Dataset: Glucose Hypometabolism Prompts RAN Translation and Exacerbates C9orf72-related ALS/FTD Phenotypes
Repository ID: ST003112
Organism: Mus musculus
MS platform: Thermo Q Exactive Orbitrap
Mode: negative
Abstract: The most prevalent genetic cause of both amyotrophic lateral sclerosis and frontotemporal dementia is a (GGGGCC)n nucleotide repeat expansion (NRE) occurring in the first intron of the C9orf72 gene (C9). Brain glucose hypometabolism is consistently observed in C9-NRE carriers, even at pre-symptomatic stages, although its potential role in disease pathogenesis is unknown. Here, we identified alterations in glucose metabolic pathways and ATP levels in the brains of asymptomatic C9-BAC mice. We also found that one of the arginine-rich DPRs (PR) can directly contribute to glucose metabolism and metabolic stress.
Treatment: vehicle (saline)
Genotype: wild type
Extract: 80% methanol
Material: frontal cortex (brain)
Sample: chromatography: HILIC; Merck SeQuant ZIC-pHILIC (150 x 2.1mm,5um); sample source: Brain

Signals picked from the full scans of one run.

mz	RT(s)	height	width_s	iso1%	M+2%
134.025	218	2.7e4	101	-	-
301.104	219	1.7e5	21	14	-
128.039	219	3.6e4	91	-	-
153.055	219	2.3e4	90	-	-
277.059	221	5.5e4	18	-	-
220.944	221	2.9e4	77	-	-
241.083	222	2.0e5	19	12	-
266.089	222	2.2e4	13	-	-
199.007	224	4.7e4	16	-	-
125.035	226	1.2e5	35	-	-
174.023	227	3.3e4	15	-	-
128.030	228	3.1e4	5	-	-
119.030	231	2.8e4	23	-	-
205.035	234	2.4e5	19	9	-
128.030	234	3.6e4	49	-	-
145.014	234	2.9e4	36	-	-
171.012	237	2.7e4	15	-	-
211.072	237	2.6e4	20	-	-
248.079	241	3.7e4	22	-	-
308.100	242	4.8e4	18	-	-
164.035	242	4.6e4	46	17	-
100.946	242	3.9e4	12	-	-
236.092	242	3.5e4	28	-	-
173.082	242	3.4e4	104	-	-
139.087	242	2.8e4	30	-	-
129.030	243	1.6e5	14	-	-
98.949	243	9.5e4	11	-	-
173.118	243	2.1e4	54	-	-
113.035	245	5.8e4	208	-	-
109.029	245	2.7e4	84	-	-
202.108	246	4.8e4	26	-	-
159.066	249	8.8e4	27	-	-
121.031	251	1.7e5	311	-	-
87.020	253	8.7e4	15	-	-
112.988	253	6.8e4	8	-	-
206.082	253	3.2e4	27	-	-
187.061	253	2.8e4	27	-	-
237.061	255	2.2e4	15	-	-
125.900	257	4.8e4	56	-	-
119.030	257	3.1e4	42	-	-
192.087	258	4.7e4	14	-	-
159.030	260	1.7e5	20	-	-
114.936	264	1.3e5	263	-	-
101.061	265	1.1e5	27	-	-
127.004	265	5.3e4	103	-	-
168.999	266	3.2e4	18	-	-
147.946	269	5.7e4	72	-	-
222.026	269	5.6e4	20	-	-
261.134	270	2.5e4	24	-	-
172.098	272	4.4e4	26	-	-
127.076	273	2.5e4	59	-	-
166.051	274	2.3e5	15	9	-
287.088	274	1.6e5	17	15	-
290.063	274	4.1e4	16	-	-
161.064	274	2.9e4	19	-	-
263.044	276	6.5e4	16	-	-
265.041	276	2.8e4	15	-	-
227.067	277	2.8e5	15	11	-
219.175	277	8.6e4	5	-	-
250.145	277	4.5e4	79	-	-
122.072	277	3.7e4	90	-	-
158.126	277	3.4e4	8	-	-
111.015	281	2.4e4	13	-	-
111.016	282	4.1e4	11	-	-
128.030	282	2.9e4	33	-	-
286.974	284	2.2e4	92	-	-
193.023	285	7.1e4	13	-	-
203.092	285	6.7e4	19	-	-
151.012	285	5.3e4	13	-	-
174.829	285	4.5e4	28	-	-
125.047	285	2.1e4	90	-	-
192.066	286	1.0e5	16	14	-
112.017	286	4.8e4	13	-	-
133.992	286	4.6e4	13	-	-
205.071	286	2.9e4	17	-	-
295.068	288	4.6e4	12	-	-
111.016	288	4.0e4	12	-	-
111.050	288	3.0e4	13	-	-
119.030	288	2.9e4	11	-	-
125.900	289	6.0e4	43	-	-
315.106	290	4.7e4	12	-	-
277.110	290	3.9e4	13	-	-
83.050	290	2.9e4	12	-	-
147.066	292	4.9e4	16	-	-
220.065	294	4.8e4	17	-	-
117.075	294	2.2e4	97	-	-
159.102	297	3.9e4	17	-	-
129.030	300	3.7e4	21	-	-
149.944	300	2.5e4	73	-	-
128.030	301	3.0e4	16	-	-
388.073	301	2.2e4	10	-	-
142.957	302	4.5e4	11	-	-
263.012	302	4.1e4	18	-	-
345.015	302	2.7e4	11	-	-
466.051	302	2.6e4	9	-	-
328.984	302	2.4e4	86	-	-
165.030	302	2.2e4	143	-	-
364.106	303	2.6e4	11	-	-
202.072	303	2.5e4	63	-	-
238.994	303	2.5e4	23	-	-
299.006	305	5.0e4	15	-	-
448.040	305	4.9e4	10	-	-
128.031	305	3.1e4	14	-	-
530.043	305	2.2e4	9	-	-
205.035	306	1.3e5	22	-	-
237.091	306	6.4e4	10	-	-
94.990	306	4.6e4	193	-	-
719.164	306	4.3e4	16	61	-
185.045	306	3.1e4	52	-	-
126.056	307	3.7e4	38	-	-
408.100	307	2.6e4	8	-	-
157.061	307	2.3e4	33	-	-
161.045	308	1.6e5	24	-	-
188.093	308	1.1e5	12	-	-
116.972	308	8.4e4	140	-	-
288.072	309	1.4e5	17	-	-
134.041	309	1.1e5	5	-	-
157.050	309	1.0e5	41	-	-
143.021	309	4.2e4	188	-	-
71.014	309	3.8e4	63	-	-
172.025	309	2.2e4	20	-	-
326.261	311	1.7e5	15	-	-
185.082	311	4.5e4	262	-	-
216.050	311	4.1e4	6	-	-
441.119	311	3.6e4	6	-	-
231.135	311	3.6e4	7	-	-
452.077	311	3.4e4	17	-	-
639.161	311	3.3e4	12	-	-
330.089	312	2.1e5	24	-	-
326.136	312	1.9e5	18	-	-
134.041	313	1.8e5	7	-	-
326.142	313	1.1e5	17	-	-
134.040	313	9.9e4	9	-	-
128.933	313	7.1e4	5	-	-
466.101	313	6.6e4	25	-	-
86.025	313	5.1e4	9	-	-
149.027	313	4.8e4	9	-	-
332.061	313	4.8e4	15	-	-
134.056	313	4.3e4	9	-	-
816.255	313	4.2e4	19	-	-
306.068	313	4.2e4	11	-	-
148.044	313	3.8e4	5	-	-
366.014	313	3.3e4	11	-	-
446.069	313	3.2e4	13	-	-
356.121	314	8.3e4	13	-	-
593.207	314	6.6e4	6	-	-
615.189	314	6.1e4	11	22	-
125.900	314	6.0e4	19	-	-
115.015	314	3.8e4	11	-	-
623.174	314	3.4e4	15	-	-
81.529	315	2.5e5	17	-	-
267.086	315	2.3e5	17	-	-
445.147	315	1.6e5	11	-	-
107.036	315	1.4e5	17	-	-
364.066	315	9.3e4	21	-	-
436.194	315	7.4e4	18	-	-
504.220	315	6.4e4	6	-	-
409.117	315	5.7e4	24	-	-
83.025	315	5.3e4	159	-	-
498.141	315	4.9e4	13	-	-
325.306	315	4.0e4	13	-	-
123.902	316	1.9e5	147	-	-
126.936	316	1.5e5	12	-	-
173.045	316	1.1e5	15	-	-
237.124	316	9.5e4	63	-	-
370.074	316	9.4e4	24	-	-
231.044	316	8.4e4	15	-	-
807.272	316	8.2e4	19	-	-
350.071	316	7.9e4	18	-	-
559.181	316	7.6e4	17	-	-
309.096	316	7.6e4	14	-	-
380.083	316	6.9e4	13	-	-
424.088	316	6.4e4	24	-	-
185.056	316	5.3e4	18	-	-
188.002	316	4.6e4	11	-	-
122.022	316	4.0e4	24	-	-
152.071	316	3.3e4	113	-	-
128.933	318	1.1e5	8	-	-
352.106	318	1.0e5	24	-	-
266.074	318	8.6e4	18	-	-
328.063	318	6.2e4	12	-	-
305.023	318	5.7e4	36	-	-
139.007	318	5.2e4	29	-	-
239.140	318	5.1e4	131	-	-
331.089	318	4.6e4	19	-	-
87.020	318	3.6e4	9	-	-
131.017	318	3.2e4	12	-	-
156.991	319	3.2e5	268	-	-
408.113	319	3.1e5	26	-	-
134.042	319	1.8e5	7	-	-
638.161	319	1.3e5	23	-	-
325.960	319	1.2e5	12	-	-
636.163	319	9.7e4	21	-	-
555.167	319	8.1e4	15	-	-
490.116	319	6.4e4	25	-	-
395.132	319	5.7e4	11	-	-
266.203	319	4.1e4	18	-	-
313.090	319	4.0e4	17	-	-
544.178	319	3.8e4	12	-	-
326.922	319	3.4e4	9	-	-
